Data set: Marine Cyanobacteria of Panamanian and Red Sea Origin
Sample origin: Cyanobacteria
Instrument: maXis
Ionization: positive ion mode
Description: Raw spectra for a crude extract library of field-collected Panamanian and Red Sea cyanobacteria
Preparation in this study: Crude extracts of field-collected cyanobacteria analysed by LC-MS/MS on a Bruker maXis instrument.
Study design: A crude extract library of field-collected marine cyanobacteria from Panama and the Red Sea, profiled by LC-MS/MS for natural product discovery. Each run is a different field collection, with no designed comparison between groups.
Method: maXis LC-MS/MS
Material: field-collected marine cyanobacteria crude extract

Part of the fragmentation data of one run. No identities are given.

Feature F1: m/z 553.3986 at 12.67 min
553.392:999 315.178:9 314.184:27 313.182:136 312.170:10 263.199:9

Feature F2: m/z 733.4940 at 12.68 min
733.484:999 731.993:29 731.523:84 730.523:136 676.470:28 675.479:32 674.459:68 673.463:129 656.428:29 623.375:28 621.356:68 619.393:33 618.396:75 562.341:34 561.337:96 505.284:50 451.226:33 449.209:51 353.165:32 305.177:33 297.098:94 280.087:42 279.086:222 261.079:75 252.093:35 251.090:37 243.060:32 235.096:87 234.083:27 217.083:51 208.126:27 207.101:75 205.086:33 193.087:50 189.092:40 187.080:45

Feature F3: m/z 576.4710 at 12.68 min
574.518:45 574.447:137 573.449:123 573.388:35 534.411:62 533.469:49 533.409:150 532.408:456 531.409:999 437.242:36 345.206:141 291.199:73 274.188:54 273.187:140 255.198:52 242.212:50 177.021:45 167.192:53 164.077:50 155.062:51 146.118:62 105.000:143

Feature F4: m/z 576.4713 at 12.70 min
574.501:68 574.448:384 574.390:94 573.515:97 573.460:154 573.389:80 533.409:209 532.413:323 531.409:999 529.581:53 346.218:69 345.210:225 303.234:77 292.194:58 291.196:98 273.188:80 173.133:56 159.017:78 146.120:163 109.099:60 105.001:432

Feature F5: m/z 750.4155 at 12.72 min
750.411:17 748.532:12 713.389:34 712.386:188 711.383:439 710.387:454 709.384:999 695.349:23 694.353:21 693.351:32

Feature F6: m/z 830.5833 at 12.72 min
830.574:999 828.677:67 828.560:939 827.651:55 827.583:72 789.550:52 773.509:52 771.568:106 770.554:77 769.548:116 768.537:97 719.462:82 718.456:71 716.434:99 713.489:61 658.469:82 658.420:89 656.418:98 554.275:54 553.276:112 552.272:109 544.300:61 374.166:59 356.151:64 355.070:80 346.165:96 334.163:149 307.177:87 302.181:61 288.162:108 284.172:59 277.103:142 260.166:63 254.104:56 219.063:73 211.156:53

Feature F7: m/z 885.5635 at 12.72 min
885.558:999 883.649:148 883.576:40 882.653:41 882.575:75 882.532:37 881.604:65 775.519:57 735.543:40 734.508:57 612.297:53 611.282:121 610.265:148 609.268:578 608.259:271 607.253:526 606.250:89 597.265:36 593.279:36 592.270:102 591.259:167 590.244:37 565.283:35 551.251:39 550.257:162 549.254:60 548.234:89 547.237:55 531.243:66 504.247:33 502.232:48 447.259:52 416.197:46 294.246:50 176.106:60 146.123:74

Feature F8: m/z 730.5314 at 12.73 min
730.525:842 728.503:289 728.019:127 727.573:99 727.508:218 675.477:132 674.477:145 673.465:470 621.360:250 618.400:133 617.414:134 595.425:104 561.339:226 539.366:98 505.272:146 449.225:95 409.219:106 374.211:156 298.104:113 297.096:267 280.093:135 279.088:999 261.077:341 251.091:261 239.094:112 237.076:163 235.096:120 234.085:150 233.081:345 217.085:184 215.071:190 205.087:146 189.093:182 187.075:169 172.133:111 159.087:102

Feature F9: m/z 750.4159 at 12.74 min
750.406:13 747.516:14 713.386:40 712.383:160 711.381:398 710.384:428 709.381:999 695.347:19 694.353:18 693.348:27 653.319:13

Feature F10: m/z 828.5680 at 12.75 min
828.559:999 826.620:33 826.549:30 825.599:52 811.579:31 772.552:33 771.568:55 770.549:93 769.540:101 768.538:87 719.450:32 718.448:46 716.435:80 713.483:35 712.485:31 658.420:53 657.416:37 656.412:97 575.363:43 553.269:35 544.299:30 374.159:119 356.148:33 335.169:37 334.166:191 316.152:41 311.147:43 306.167:56 302.178:32 295.117:114 288.158:64 277.106:33 272.161:32 260.162:30 259.098:45 249.113:63

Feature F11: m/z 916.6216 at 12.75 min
916.609:999 914.593:522 913.625:80 912.648:88 858.611:82 857.588:47 856.579:138 855.589:73 854.578:78 797.566:49 796.572:48 744.460:48 643.248:48 639.273:71 638.274:55 607.240:61 575.356:53 506.261:48 418.186:46 400.175:48 381.148:58 378.189:146 360.183:108 358.169:55 354.166:89 351.105:48 342.171:142 332.178:88 330.167:69 321.129:243 315.180:54 314.175:51 305.105:52 287.083:62 275.126:56 183.083:53

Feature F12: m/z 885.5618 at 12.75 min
885.550:999 883.657:250 883.534:73 882.672:33 882.564:44 882.521:55 881.540:57 870.578:43 775.527:56 610.273:59 609.272:261 608.265:185 607.252:315 606.248:127 594.282:43 592.264:87 591.260:93 589.247:33 550.247:57 549.249:112 548.242:47 547.303:53 547.231:137 534.218:36 533.219:49 531.235:40 503.239:52 476.354:44 476.255:48 426.368:42 416.447:46 378.180:44 279.093:34 263.203:42 255.157:43 146.114:36

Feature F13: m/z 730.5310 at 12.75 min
730.521:957 728.697:106 728.591:72 728.509:310 728.009:86 727.510:187 674.471:114 673.469:162 651.474:81 621.365:112 618.401:86 616.377:81 561.336:218 539.355:75 516.383:68 477.317:110 449.226:77 417.298:87 391.280:107 374.206:127 361.236:101 353.154:86 335.224:68 297.096:268 294.134:78 280.088:136 279.086:999 261.074:252 251.090:285 237.081:87 235.097:128 233.081:325 215.072:94 205.085:114 147.084:92 146.115:149

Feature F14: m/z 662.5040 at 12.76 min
662.496:999 660.686:85 660.617:53 660.529:203 660.491:192 660.427:56 659.957:57 659.617:135 659.515:123 659.464:76 658.609:99 623.508:53 551.388:133 550.371:216 498.256:72 448.302:51 438.240:123 429.334:90 420.309:332 337.163:220 336.179:63 308.173:119 298.195:75 295.260:72 282.139:75 191.103:58 141.110:82 132.046:70 128.111:70

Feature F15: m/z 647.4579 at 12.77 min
647.448:999 645.497:16 631.567:14 587.422:22 541.497:14 537.329:23 536.329:67 535.324:140 491.341:13 481.254:13 475.306:33 462.289:12 441.288:24 424.201:31 423.739:13 423.201:47 405.184:15 363.178:29 347.179:17 322.170:20 304.151:55 294.136:12 291.115:22 268.133:12 258.152:15 245.121:16 229.065:14 212.063:20 211.058:69 193.049:49 190.125:20 187.073:17 165.055:23 152.050:12 149.058:18 147.110:15

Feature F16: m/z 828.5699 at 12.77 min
828.558:999 826.601:33 825.602:68 771.556:76 770.553:94 769.541:105 768.534:147 719.460:37 718.437:50 716.430:66 659.425:69 658.422:46 657.419:35 656.407:104 477.320:37 374.160:87 355.066:44 350.162:46 346.168:46 335.168:67 334.165:126 332.151:70 328.153:41 316.156:42 306.172:79 302.171:38 295.116:99 288.159:73 286.149:34 284.161:36 282.148:40 277.106:61 260.163:63 259.095:31 249.111:41 146.116:36

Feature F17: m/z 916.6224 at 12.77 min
916.611:999 914.599:380 913.730:47 913.618:61 912.631:65 857.591:90 856.593:128 855.567:46 854.583:67 744.467:61 640.277:78 563.217:52 418.183:52 414.257:50 400.172:102 390.190:56 381.154:78 378.187:81 372.174:55 360.184:132 358.179:60 354.165:62 336.162:45 333.187:56 332.183:55 321.131:156 315.184:58 314.175:51 312.140:44 311.111:44 305.106:77 303.127:72 269.082:44 241.080:50 167.092:44 159.105:44

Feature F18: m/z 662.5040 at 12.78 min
662.498:999 660.625:126 660.543:101 660.519:124 660.472:228 659.484:238 658.593:60 624.510:112 567.535:55 551.373:79 550.372:180 527.438:60 489.408:86 448.298:75 438.246:99 421.291:66 420.303:159 412.291:55 337.158:63 308.182:66 305.258:61 305.208:85 277.187:83 191.104:115 173.129:69 146.117:80 130.154:118

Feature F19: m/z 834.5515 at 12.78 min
834.541:386 832.781:70 832.590:447 831.579:999 830.573:746 775.530:84 773.515:139 771.555:189 719.460:97 714.473:70 659.429:86 658.428:112 657.420:67 601.359:77 426.266:82 357.065:93 355.067:78 352.168:115 321.185:71 317.155:80 297.127:112 296.123:72 295.117:468 288.159:81 280.164:69 278.109:110 277.107:417 270.189:67 266.994:67 261.169:86 259.096:78 249.112:67 233.120:86 231.100:122 175.135:103 175.112:103

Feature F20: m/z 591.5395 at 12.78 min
591.531:999 589.536:32 589.489:90 589.426:135 589.394:154 588.538:73 588.488:82 577.510:36 576.530:78 575.482:40 571.438:38 327.333:60 311.311:72 310.306:72 292.304:45 291.235:42 281.290:36 159.125:51 149.136:59

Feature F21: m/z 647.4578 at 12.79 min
647.450:999 645.590:9 645.578:9 645.483:11 630.611:7 592.399:6 591.384:17 587.427:9 538.338:11 537.331:21 536.327:77 535.324:320 509.413:14 505.368:7 479.258:15 461.251:17 442.295:8 441.288:6 425.206:10 424.201:12 423.197:61 405.187:11 363.178:7 349.130:6 336.225:7 318.176:6 305.157:6 291.122:6 229.071:13 226.160:7 212.062:8 211.059:17 193.052:10 175.042:9 149.060:10 147.049:13

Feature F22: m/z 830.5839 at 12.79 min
830.574:999 828.559:969 827.602:60 773.509:46 771.558:73 770.553:207 769.539:86 768.530:140 719.459:90 718.453:64 716.444:59 658.428:107 656.407:83 598.399:58 573.341:46 544.280:50 486.298:49 374.160:57 355.068:61 352.176:96 335.167:79 334.164:187 333.151:63 316.154:111 306.173:67 302.175:49 296.124:50 295.117:234 289.166:51 288.159:105 281.045:56 277.106:94 270.145:68 233.122:48 231.100:55 146.113:91

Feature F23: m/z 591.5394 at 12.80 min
591.533:999 589.535:145 589.475:138 589.416:223 588.523:63 520.450:53 455.068:65 355.291:40 348.289:35 327.341:48 311.313:41 310.311:180 309.322:81 257.204:53 207.149:37 141.168:57 123.117:48 119.086:48 93.074:50

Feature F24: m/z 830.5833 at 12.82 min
830.571:999 828.557:476 827.599:39 771.553:125 770.551:160 769.539:57 768.535:150 719.464:53 718.453:59 711.556:39 710.525:64 659.426:56 658.424:91 656.412:39 598.406:57 573.336:42 553.281:47 374.159:50 353.184:42 352.175:107 346.167:38 335.170:48 334.165:185 332.148:37 307.172:41 306.168:97 296.122:53 295.119:209 288.159:70 281.050:45 277.105:117 270.146:37 260.162:65 249.109:60 242.149:48 146.119:39

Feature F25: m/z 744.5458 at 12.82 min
744.537:999 742.707:60 742.519:820 741.594:66 741.511:90 740.572:48 709.374:563 693.353:91 687.479:120 666.531:48 635.428:56 635.371:73 634.400:46 633.415:105 632.411:210 631.386:65 630.395:179 575.352:54 572.417:78 572.381:75 520.295:51 518.280:99 460.264:71 403.210:53 381.227:105 305.179:46 269.101:87 252.092:64 251.092:304 233.081:50 223.095:95 205.084:123 151.079:44 126.072:49 124.083:61 122.098:101

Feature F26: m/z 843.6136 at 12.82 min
843.602:999 841.636:83 841.570:123 840.631:134 839.546:85 839.410:55 786.587:80 785.588:115 784.586:70 783.585:239 761.594:234 731.445:59 671.460:87 650.489:92 649.499:94 566.267:115 565.281:104 565.240:66 527.743:85 522.255:73 519.402:111 503.225:56 425.176:63 374.196:78 347.192:64 318.168:59 306.120:53 247.064:81 230.160:70 217.103:182 183.117:80 146.119:81 135.044:80 123.108:102 122.097:97 118.121:55

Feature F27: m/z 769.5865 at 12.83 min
769.579:999 767.653:111 767.624:97 767.556:134 766.705:76 766.628:45 766.540:55 766.496:43 765.716:49 765.565:77 707.248:68 663.393:45 624.412:57 551.277:43 503.413:44 344.036:84 258.151:65 236.144:43 193.087:53 167.072:48 162.126:66 147.120:59 146.116:355 123.099:45

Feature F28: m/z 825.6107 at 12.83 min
822.741:157 821.545:219 770.552:904 768.534:509 748.573:181 719.462:206 718.450:219 716.427:246 710.533:253 662.489:154 658.424:480 656.413:251 575.349:174 567.356:162 546.301:311 486.286:268 464.296:251 374.155:263 352.177:383 350.162:169 346.168:189 335.161:343 334.165:999 332.150:373 316.156:221 306.170:408 288.159:500 286.144:320 284.130:157 272.168:204 270.145:263 260.162:303 244.163:179 242.153:201 149.102:196 135.047:159

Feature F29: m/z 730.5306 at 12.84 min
730.524:999 728.700:97 728.582:91 728.528:61 727.656:71 727.520:79 726.547:74 712.426:100 710.230:65 673.456:69 621.346:75 589.445:69 559.367:62 558.378:68 478.315:65 477.318:389 467.390:80 447.295:65 417.296:108 392.289:104 392.212:65 391.286:286 294.133:282 291.158:81 279.092:72 251.088:77 249.124:103 238.142:66 237.087:71 233.083:88 219.062:85 181.089:62 176.787:67 144.108:76 124.057:58 66.967:62

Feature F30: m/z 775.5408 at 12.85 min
775.531:999 773.757:44 773.586:140 773.542:134 772.483:48 771.585:64 756.568:41 755.580:54 713.560:50 693.989:35 664.404:51 663.408:125 602.446:50 551.276:84 513.355:48 390.216:36 311.295:38 294.220:41 291.188:61 273.185:37 253.103:37 155.072:60 147.115:63 146.116:139 128.105:52 122.096:90
